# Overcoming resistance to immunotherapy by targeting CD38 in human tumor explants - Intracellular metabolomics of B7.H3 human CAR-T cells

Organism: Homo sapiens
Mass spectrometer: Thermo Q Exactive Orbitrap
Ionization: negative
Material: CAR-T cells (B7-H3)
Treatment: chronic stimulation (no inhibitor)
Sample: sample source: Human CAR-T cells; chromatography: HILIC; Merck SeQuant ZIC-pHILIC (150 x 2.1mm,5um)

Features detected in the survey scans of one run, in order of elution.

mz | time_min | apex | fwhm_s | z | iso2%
232.050 | 7.68 | 3.8e5 | 9 | - | -
143.072 | 7.68 | 3.0e5 | 29 | - | -
419.063 | 7.68 | 2.4e5 | 13 | - | -
391.069 | 7.68 | 2.3e5 | 12 | - | -
131.015 | 7.68 | 1.7e5 | 10 | - | -
287.969 | 7.68 | 1.7e5 | 10 | - | -
286.970 | 7.69 | 1.3e6 | 14 | - | -
429.078 | 7.69 | 4.7e5 | 12 | 1 | -
352.088 | 7.69 | 3.0e5 | 60 | - | -
278.068 | 7.69 | 2.7e5 | 10 | - | -
249.042 | 7.69 | 2.5e5 | 13 | - | -
345.082 | 7.69 | 2.2e5 | 20 | - | -
303.984 | 7.69 | 2.1e5 | 12 | - | -
323.042 | 7.69 | 1.9e5 | 12 | - | -
125.900 | 7.69 | 1.7e5 | 14 | - | -
142.014 | 7.71 | 1.4e6 | 23 | 1 | -
215.067 | 7.71 | 8.3e5 | 17 | - | -
305.032 | 7.71 | 6.9e5 | 14 | 1 | -
206.030 | 7.71 | 4.5e5 | 24 | - | -
248.077 | 7.71 | 4.5e5 | 49 | - | -
285.973 | 7.71 | 3.2e5 | 14 | - | -
364.947 | 7.71 | 2.2e5 | 13 | - | -
303.052 | 7.71 | 2.1e5 | 14 | - | -
388.051 | 7.71 | 2.1e5 | 13 | - | -
388.001 | 7.71 | 1.9e5 | 16 | - | -
304.037 | 7.71 | 1.8e5 | 14 | - | -
283.057 | 7.73 | 2.1e5 | 19 | - | -
304.048 | 7.75 | 4.5e5 | 10 | - | -
405.079 | 7.75 | 2.9e5 | 10 | - | -
135.945 | 7.75 | 1.9e5 | 45 | - | -
209.030 | 7.77 | 4.2e5 | 51 | - | -
390.981 | 7.77 | 3.4e5 | 58 | - | -
313.004 | 7.77 | 2.0e5 | 49 | - | -
275.088 | 7.77 | 1.7e5 | 43 | - | -
235.045 | 7.79 | 5.7e5 | 16 | - | -
286.056 | 7.79 | 3.6e5 | 14 | - | -
439.089 | 7.79 | 3.0e5 | 19 | - | -
125.900 | 7.79 | 2.0e5 | 10 | - | -
189.004 | 7.81 | 5.8e5 | 45 | - | -
188.028 | 7.81 | 2.0e5 | 15 | - | -
425.057 | 7.83 | 3.5e5 | 12 | - | -
294.082 | 7.83 | 3.4e5 | 21 | - | -
216.051 | 7.83 | 1.8e5 | 53 | - | -
322.078 | 7.85 | 6.6e5 | 17 | 1 | -
364.052 | 7.85 | 4.5e5 | 19 | 1 | -
231.062 | 7.85 | 2.6e5 | 34 | - | -
127.040 | 7.85 | 2.2e5 | 17 | - | -
414.981 | 7.85 | 2.1e5 | 13 | - | -
293.013 | 7.85 | 1.9e5 | 14 | - | -
382.062 | 7.87 | 8.8e5 | 21 | 1 | -
162.041 | 7.87 | 6.4e5 | 33 | - | -
468.103 | 7.87 | 6.1e5 | 14 | - | -
229.035 | 7.87 | 5.4e5 | 17 | - | -
218.030 | 7.87 | 5.3e5 | 42 | - | -
294.009 | 7.87 | 4.8e5 | 27 | - | -
194.905 | 7.87 | 3.3e5 | 46 | - | -
262.056 | 7.87 | 3.1e5 | 26 | - | -
572.078 | 7.87 | 2.6e5 | 13 | - | -
427.035 | 7.87 | 1.9e5 | 20 | - | -
213.051 | 7.87 | 1.8e5 | 27 | - | -
317.051 | 7.89 | 1.0e6 | 17 | 1 | -
330.046 | 7.89 | 6.4e5 | 21 | - | -
381.078 | 7.89 | 6.3e5 | 20 | 1 | -
387.057 | 7.89 | 4.2e5 | 29 | - | -
127.999 | 7.89 | 3.5e5 | 41 | - | -
571.075 | 7.89 | 3.4e5 | 19 | - | -
573.074 | 7.89 | 3.0e5 | 13 | - | -
365.072 | 7.89 | 2.3e5 | 20 | - | -
404.064 | 7.89 | 1.7e5 | 24 | - | -
364.001 | 7.91 | 5.5e5 | 23 | 1 | -
258.920 | 7.91 | 4.6e5 | 77 | - | -
234.061 | 7.91 | 3.3e5 | 28 | - | -
87.020 | 7.91 | 2.4e5 | 13 | - | -
290.051 | 7.91 | 1.8e5 | 19 | - | -
257.030 | 7.93 | 8.6e5 | 17 | 1 | -
200.104 | 7.93 | 3.5e5 | 23 | - | -
377.072 | 7.95 | 5.0e5 | 17 | 1 | -
191.989 | 7.95 | 2.1e5 | 29 | - | -
144.030 | 7.99 | 4.8e5 | 28 | - | -
411.068 | 7.99 | 3.4e5 | 16 | - | -
405.031 | 7.99 | 2.6e5 | 14 | - | -
616.087 | 7.99 | 2.5e5 | 23 | - | -
293.051 | 8.00 | 1.3e6 | 21 | 1 | -
403.060 | 8.00 | 1.1e6 | 26 | - | -
363.020 | 8.00 | 1.0e6 | 15 | 1 | -
409.025 | 8.00 | 8.2e5 | 24 | - | -
371.986 | 8.00 | 4.6e5 | 27 | 1 | -
361.005 | 8.00 | 3.7e5 | 16 | - | -
305.000 | 8.00 | 2.6e5 | 26 | - | -
123.056 | 8.02 | 6.5e5 | 12 | - | -
408.029 | 8.02 | 2.6e5 | 23 | - | -
242.961 | 8.02 | 2.2e5 | 63 | - | -
453.935 | 8.02 | 1.9e5 | 28 | - | -
255.062 | 8.04 | 7.0e5 | 13 | 1 | -
487.002 | 8.04 | 3.4e5 | 26 | - | -
336.898 | 8.04 | 3.1e5 | 45 | - | -
153.067 | 8.06 | 9.7e5 | 12 | - | -
171.041 | 8.06 | 5.2e5 | 13 | - | -
183.077 | 8.06 | 4.9e5 | 17 | - | -
127.008 | 8.06 | 3.8e5 | 16 | - | -
273.061 | 8.06 | 2.7e5 | 30 | - | -
126.997 | 8.06 | 1.9e5 | 21 | - | -
151.996 | 8.08 | 9.1e5 | 29 | - | -
164.056 | 8.08 | 4.2e5 | 19 | - | -
127.007 | 8.08 | 3.9e5 | 10 | - | -
415.051 | 8.10 | 1.8e5 | 12 | - | -
250.986 | 8.10 | 1.8e5 | 14 | - | -
389.073 | 8.12 | 4.5e5 | 22 | - | -
273.025 | 8.12 | 2.6e5 | 37 | - | -
386.034 | 8.12 | 2.5e5 | 13 | - | -
331.047 | 8.14 | 1.0e6 | 27 | 1 | -
313.020 | 8.14 | 7.1e5 | 22 | 1 | -
319.067 | 8.14 | 5.1e5 | 16 | 1 | -
319.078 | 8.14 | 4.1e5 | 17 | 1 | -
320.062 | 8.14 | 3.1e5 | 15 | - | -
243.061 | 8.14 | 2.6e5 | 20 | - | -
230.066 | 8.14 | 2.2e5 | 29 | - | -
362.053 | 8.16 | 1.1e6 | 12 | - | -
336.074 | 8.16 | 8.7e5 | 8 | - | -
351.074 | 8.16 | 7.0e5 | 8 | 1 | -
376.049 | 8.16 | 4.1e5 | 12 | - | -
407.083 | 8.16 | 1.9e5 | 10 | - | -
440.963 | 8.18 | 5.7e5 | 10 | 1 | -
361.989 | 8.18 | 3.7e5 | 12 | - | -
361.057 | 8.18 | 3.2e5 | 13 | - | -
380.064 | 8.18 | 3.1e5 | 12 | - | -
422.952 | 8.18 | 2.8e5 | 12 | - | -
518.940 | 8.18 | 2.6e5 | 8 | - | -
335.076 | 8.18 | 2.5e5 | 15 | - | -
175.013 | 8.18 | 2.4e5 | 17 | - | -
375.056 | 8.18 | 2.4e5 | 17 | - | -
164.980 | 8.18 | 1.8e5 | 15 | - | -
204.998 | 8.18 | 1.7e5 | 16 | - | -
362.986 | 8.22 | 1.5e6 | 13 | 1 | -
154.998 | 8.22 | 6.9e5 | 21 | - | -
170.052 | 8.22 | 5.6e5 | 12 | - | -
343.979 | 8.22 | 4.3e5 | 12 | - | -
294.082 | 8.22 | 3.6e5 | 13 | - | -
336.989 | 8.22 | 2.7e5 | 12 | - | -
355.051 | 8.24 | 1.0e6 | 13 | 1 | -
344.030 | 8.24 | 7.9e5 | 9 | - | -
116.983 | 8.24 | 6.0e5 | 31 | - | -
477.068 | 8.24 | 4.8e5 | 10 | - | -
433.079 | 8.24 | 2.4e5 | 12 | - | -
439.967 | 8.24 | 1.8e5 | 10 | - | -
373.069 | 8.26 | 1.0e6 | 8 | 1 | -
128.983 | 8.26 | 9.3e5 | 25 | - | -
381.048 | 8.26 | 6.1e5 | 12 | - | -
359.023 | 8.26 | 5.7e5 | 10 | 1 | -
372.073 | 8.26 | 2.8e5 | 8 | - | -
353.035 | 8.26 | 2.3e5 | 13 | - | -
127.975 | 8.26 | 1.8e5 | 17 | - | -
365.083 | 8.28 | 8.1e5 | 9 | 1 | -
305.032 | 8.28 | 6.7e5 | 9 | - | -
321.027 | 8.28 | 2.1e5 | 9 | - | -
378.048 | 8.28 | 1.7e5 | 12 | - | -
332.043 | 8.29 | 5.1e5 | 14 | - | -
353.089 | 8.29 | 2.9e5 | 8 | - | -
413.019 | 8.29 | 2.5e5 | 8 | - | -
231.031 | 8.29 | 2.4e5 | 8 | - | -
80.965 | 8.29 | 2.3e5 | 85 | - | -
390.048 | 8.29 | 1.9e5 | 35 | - | -
83.762 | 8.29 | 1.8e5 | 8 | - | -
185.006 | 8.31 | 4.6e5 | 10 | - | -
247.062 | 8.31 | 3.7e5 | 12 | - | -
80.012 | 8.31 | 3.4e5 | 87 | - | -
185.056 | 8.31 | 3.2e5 | 8 | - | -
346.991 | 8.31 | 2.8e5 | 18 | - | -
95.980 | 8.33 | 1.1e6 | 86 | - | -
293.068 | 8.33 | 8.6e5 | 10 | - | -
290.056 | 8.33 | 4.6e5 | 20 | - | -
268.017 | 8.33 | 3.8e5 | 16 | - | -
93.034 | 8.33 | 2.8e5 | 88 | - | -
272.021 | 8.33 | 2.4e5 | 9 | - | -
130.087 | 8.33 | 2.3e5 | 14 | - | -
275.021 | 8.33 | 1.7e5 | 8 | - | -
96.977 | 8.35 | 6.4e5 | 90 | - | -
535.051 | 8.35 | 5.0e5 | 9 | - | -
233.047 | 8.35 | 2.8e5 | 14 | - | -
163.080 | 8.35 | 1.7e5 | 7 | - | -
181.071 | 8.37 | 1.1e6 | 12 | - | -
245.042 | 8.37 | 8.3e5 | 10 | - | -
369.013 | 8.37 | 7.1e5 | 14 | - | -
371.028 | 8.37 | 4.4e5 | 8 | - | -
537.067 | 8.37 | 3.1e5 | 7 | - | -
139.975 | 8.37 | 1.7e5 | 79 | - | -
157.011 | 8.39 | 1.0e6 | 8 | - | -
161.026 | 8.39 | 6.1e5 | 13 | - | -
325.058 | 8.39 | 4.6e5 | 10 | - | -
413.036 | 8.39 | 3.3e5 | 5 | - | -
365.012 | 8.39 | 3.1e5 | 13 | - | -
385.024 | 8.39 | 2.6e5 | 14 | - | -
331.088 | 8.39 | 2.5e5 | 6 | - | -
76.763 | 8.39 | 2.3e5 | 16 | - | -
324.063 | 8.39 | 2.2e5 | 9 | - | -
188.024 | 8.39 | 2.1e5 | 13 | - | -
293.049 | 8.41 | 1.4e6 | 9 | - | -
343.033 | 8.41 | 6.5e5 | 7 | - | -
418.995 | 8.41 | 3.7e5 | 9 | - | -
329.029 | 8.43 | 3.5e5 | 9 | - | -
479.063 | 8.43 | 2.9e5 | 9 | - | -
101.004 | 8.43 | 2.8e5 | 7 | - | -
353.070 | 8.43 | 2.8e5 | 9 | - | -
160.030 | 8.43 | 2.2e5 | 10 | - | -
271.066 | 8.45 | 9.2e5 | 9 | - | -
304.048 | 8.45 | 4.6e5 | 14 | - | -
91.022 | 8.45 | 4.5e5 | 86 | - | -
507.057 | 8.45 | 3.4e5 | 9 | - | -
299.061 | 8.47 | 1.4e6 | 10 | - | -
195.810 | 8.47 | 1.4e6 | 8 | - | -
199.805 | 8.47 | 1.0e6 | 7 | - | -
194.985 | 8.47 | 5.7e5 | 7 | - | -
163.015 | 8.47 | 4.0e5 | 16 | - | -
135.012 | 8.47 | 4.0e5 | 10 | - | -
222.980 | 8.47 | 3.6e5 | 6 | - | -
238.007 | 8.49 | 1.1e6 | 13 | - | -
134.865 | 8.49 | 9.7e5 | 16 | - | -
212.056 | 8.49 | 9.0e5 | 15 | - | -
334.991 | 8.49 | 8.0e5 | 8 | - | -
383.026 | 8.49 | 5.8e5 | 12 | - | -
291.071 | 8.49 | 4.2e5 | 15 | - | -
403.035 | 8.49 | 3.1e5 | 14 | - | -
337.068 | 8.49 | 3.1e5 | 5 | - | -
262.061 | 8.51 | 1.4e6 | 13 | - | -
220.983 | 8.51 | 8.3e5 | 8 | - | -
254.078 | 8.51 | 7.9e5 | 13 | - | -
163.019 | 8.51 | 7.7e5 | 18 | - | -
247.026 | 8.51 | 4.9e5 | 13 | - | -
164.836 | 8.51 | 3.7e5 | 7 | - | -
229.035 | 8.51 | 3.5e5 | 6 | - | -
298.020 | 8.51 | 3.3e5 | 8 | - | -
249.042 | 8.51 | 2.7e5 | 16 | - | -
185.009 | 8.53 | 1.5e6 | 7 | - | -
189.040 | 8.53 | 1.3e6 | 12 | - | -
386.089 | 8.53 | 1.1e6 | 6 | - | -
277.037 | 8.53 | 1.1e6 | 10 | - | -
391.068 | 8.53 | 9.4e5 | 8 | - | -
355.051 | 8.53 | 8.8e5 | 12 | - | -
343.052 | 8.53 | 8.7e5 | 9 | - | -
363.073 | 8.53 | 8.0e5 | 9 | - | -
213.051 | 8.53 | 7.3e5 | 9 | - | -
259.045 | 8.53 | 7.1e5 | 15 | - | -
411.020 | 8.53 | 6.0e5 | 7 | - | -
215.067 | 8.53 | 5.1e5 | 12 | - | -
322.046 | 8.53 | 4.5e5 | 20 | - | -
321.027 | 8.53 | 3.3e5 | 5 | - | -
231.031 | 8.53 | 2.9e5 | 7 | - | -
350.052 | 8.53 | 2.0e5 | 8 | - | -
305.032 | 8.54 | 1.4e6 | 8 | - | -
414.084 | 8.54 | 1.3e6 | 6 | - | -
118.051 | 8.54 | 6.9e5 | 5 | - | -
136.891 | 8.54 | 5.8e5 | 10 | - | -
319.047 | 8.54 | 5.0e5 | 12 | - | -
326.063 | 8.54 | 4.8e5 | 14 | - | -
124.988 | 8.54 | 4.1e5 | 24 | - | -
381.047 | 8.54 | 4.0e5 | 6 | - | -
304.035 | 8.54 | 3.7e5 | 6 | - | -
218.030 | 8.54 | 3.7e5 | 9 | - | -
138.019 | 8.54 | 3.1e5 | 9 | - | -
376.049 | 8.54 | 3.1e5 | 9 | - | -
326.072 | 8.54 | 3.1e5 | 6 | - | -
362.986 | 8.56 | 7.8e5 | 9 | - | -
316.980 | 8.56 | 7.3e5 | 10 | - | -
189.004 | 8.56 | 3.4e5 | 7 | - | -
344.031 | 8.56 | 3.3e5 | 14 | - | -
333.062 | 8.58 | 1.4e6 | 10 | - | -
323.042 | 8.58 | 1.3e6 | 8 | - | -
145.025 | 8.58 | 1.2e6 | 14 | - | -
145.003 | 8.58 | 1.2e6 | 12 | - | -
316.035 | 8.58 | 9.6e5 | 8 | - | -
318.063 | 8.58 | 9.4e5 | 7 | - | -
344.975 | 8.58 | 9.3e5 | 18 | - | -
290.068 | 8.58 | 9.2e5 | 7 | - | -
288.040 | 8.58 | 6.1e5 | 7 | - | -
200.020 | 8.58 | 4.2e5 | 14 | - | -
343.979 | 8.58 | 3.7e5 | 21 | - | -
198.040 | 8.58 | 2.4e5 | 6 | - | -
344.043 | 8.60 | 9.7e5 | 9 | - | -
364.068 | 8.60 | 8.3e5 | 9 | - | -
350.041 | 8.60 | 6.4e5 | 15 | - | -
354.067 | 8.60 | 5.7e5 | 6 | - | -
108.902 | 8.60 | 3.2e5 | 16 | - | -
201.965 | 8.62 | 4.9e5 | 14 | - | -
305.952 | 8.62 | 4.3e5 | 13 | - | -
248.077 | 8.62 | 4.1e5 | 16 | - | -
276.072 | 8.62 | 2.4e5 | 9 | - | -
249.991 | 8.64 | 8.4e5 | 12 | - | -
178.975 | 8.64 | 8.0e5 | 14 | - | -
403.060 | 8.64 | 6.8e5 | 10 | - | -
357.031 | 8.64 | 3.7e5 | 13 | - | -
230.066 | 8.64 | 3.5e5 | 24 | - | -
227.067 | 8.64 | 3.4e5 | 20 | - | -
117.019 | 8.66 | 1.4e6 | 22 | - | -
389.064 | 8.66 | 1.1e6 | 10 | - | -
198.021 | 8.66 | 8.3e5 | 12 | - | -
214.012 | 8.66 | 7.6e5 | 13 | - | -
326.965 | 8.66 | 7.2e5 | 14 | - | -
333.027 | 8.66 | 6.2e5 | 16 | - | -
371.046 | 8.66 | 5.1e5 | 10 | - | -
378.048 | 8.66 | 4.6e5 | 15 | - | -
361.021 | 8.66 | 4.2e5 | 8 | - | -
241.035 | 8.66 | 3.9e5 | 18 | - | -
295.010 | 8.66 | 3.1e5 | 9 | - | -
322.077 | 8.66 | 3.0e5 | 9 | - | -
91.739 | 8.66 | 2.7e5 | 20 | - | -
362.041 | 8.68 | 1.4e6 | 16 | - | -
345.027 | 8.68 | 1.3e6 | 15 | - | -
379.032 | 8.68 | 1.2e6 | 8 | - | -
320.062 | 8.68 | 1.0e6 | 15 | - | -
112.988 | 8.68 | 8.9e5 | 10 | - | -
261.072 | 8.68 | 7.1e5 | 14 | - | -
189.021 | 8.68 | 5.6e5 | 36 | - | -
191.032 | 8.68 | 5.2e5 | 12 | - | -
83.025 | 8.68 | 5.0e5 | 12 | - | -
382.062 | 8.68 | 4.1e5 | 14 | - | -
378.036 | 8.68 | 3.6e5 | 9 | - | -
292.066 | 8.68 | 3.0e5 | 7 | - | -
130.957 | 8.68 | 2.8e5 | 16 | - | -
180.972 | 8.68 | 2.7e5 | 9 | - | -
96.922 | 8.70 | 1.1e6 | 10 | - | -
228.009 | 8.70 | 1.0e6 | 12 | - | -
273.072 | 8.70 | 8.1e5 | 12 | - | -
84.009 | 8.70 | 7.0e5 | 26 | - | -
285.955 | 8.70 | 6.5e5 | 9 | - | -
86.025 | 8.70 | 6.0e5 | 14 | - | -
162.012 | 8.70 | 6.0e5 | 18 | - | -
264.982 | 8.70 | 5.9e5 | 13 | - | -
72.943 | 8.70 | 5.3e5 | 8 | - | -
378.085 | 8.70 | 4.7e5 | 10 | - | -
254.938 | 8.70 | 4.2e5 | 16 | - | -
251.945 | 8.70 | 3.8e5 | 5 | - | -
216.051 | 8.70 | 3.7e5 | 22 | - | -
185.056 | 8.70 | 2.0e5 | 7 | - | -
390.036 | 8.72 | 1.0e6 | 9 | - | -
268.800 | 8.72 | 9.6e5 | 10 | - | -
247.045 | 8.72 | 8.1e5 | 24 | - | -
83.014 | 8.72 | 6.7e5 | 15 | - | -
172.025 | 8.72 | 6.7e5 | 10 | - | -
244.022 | 8.72 | 6.2e5 | 10 | - | -
270.797 | 8.72 | 5.9e5 | 13 | - | -
266.803 | 8.72 | 5.5e5 | 9 | - | -
162.040 | 8.72 | 5.5e5 | 16 | - | -
346.058 | 8.72 | 4.6e5 | 22 | - | -
200.104 | 8.72 | 4.3e5 | 8 | - | -
112.999 | 8.72 | 4.2e5 | 12 | - | -
72.993 | 8.72 | 3.4e5 | 15 | - | -
250.007 | 8.72 | 2.6e5 | 7 | - | -
199.049 | 8.74 | 1.3e6 | 7 | - | -
293.012 | 8.74 | 1.3e6 | 9 | - | -
252.941 | 8.74 | 1.2e6 | 10 | - | -
371.986 | 8.74 | 9.9e5 | 9 | - | -
266.001 | 8.74 | 8.2e5 | 21 | - | -
279.071 | 8.74 | 8.1e5 | 21 | - | -
216.031 | 8.74 | 8.0e5 | 14 | - | -
197.957 | 8.74 | 7.5e5 | 8 | - | -
246.056 | 8.74 | 7.5e5 | 20 | - | -
217.082 | 8.74 | 7.1e5 | 10 | - | -
288.908 | 8.74 | 7.1e5 | 7 | - | -
201.046 | 8.74 | 6.3e5 | 6 | - | -
234.061 | 8.74 | 5.8e5 | 8 | - | -
161.842 | 8.74 | 5.7e5 | 6 | - | -
116.035 | 8.74 | 5.5e5 | 16 | - | -
311.912 | 8.74 | 4.6e5 | 7 | - | -
70.946 | 8.74 | 3.7e5 | 8 | - | -
110.899 | 8.74 | 3.4e5 | 17 | - | -
259.920 | 8.74 | 3.2e5 | 8 | - | -
249.061 | 8.74 | 2.7e5 | 14 | - | -
158.045 | 8.74 | 2.7e5 | 5 | - | -
169.098 | 8.74 | 2.6e5 | 12 | - | -
258.920 | 8.76 | 1.4e6 | 13 | - | -
251.003 | 8.76 | 1.2e6 | 9 | - | -
232.924 | 8.76 | 1.2e6 | 8 | - | -
206.030 | 8.76 | 9.6e5 | 10 | - | -
190.027 | 8.76 | 9.2e5 | 8 | - | -
372.970 | 8.76 | 9.1e5 | 9 | - | -
276.931 | 8.76 | 8.8e5 | 9 | - | -
319.006 | 8.76 | 8.7e5 | 7 | - | -
130.014 | 8.76 | 7.5e5 | 12 | - | -
283.958 | 8.76 | 6.4e5 | 10 | - | -
329.922 | 8.76 | 6.4e5 | 8 | - | -
209.934 | 8.76 | 6.1e5 | 9 | - | -
267.046 | 8.76 | 4.4e5 | 7 | - | -
257.030 | 8.76 | 3.9e5 | 23 | - | -
486.036 | 8.76 | 3.8e5 | 8 | - | -
74.025 | 8.76 | 3.6e5 | 8 | - | -
275.088 | 8.76 | 3.6e5 | 10 | - | -
494.954 | 8.76 | 3.4e5 | 6 | - | -
145.999 | 8.76 | 3.2e5 | 8 | - | -
329.152 | 8.76 | 3.2e5 | 12 | - | -
246.019 | 8.76 | 2.9e5 | 5 | - | -
262.056 | 8.76 | 2.7e5 | 8 | - | -
102.019 | 8.76 | 2.6e5 | 7 | - | -
196.064 | 8.76 | 2.5e5 | 12 | - | -
350.077 | 8.76 | 2.1e5 | 7 | - | -
275.040 | 8.77 | 1.4e6 | 12 | - | -
286.911 | 8.77 | 1.3e6 | 8 | - | -
201.017 | 8.77 | 1.3e6 | 8 | - | -
201.051 | 8.77 | 8.2e5 | 12 | - | -
154.062 | 8.77 | 7.4e5 | 15 | - | -
237.061 | 8.77 | 7.2e5 | 12 | - | -
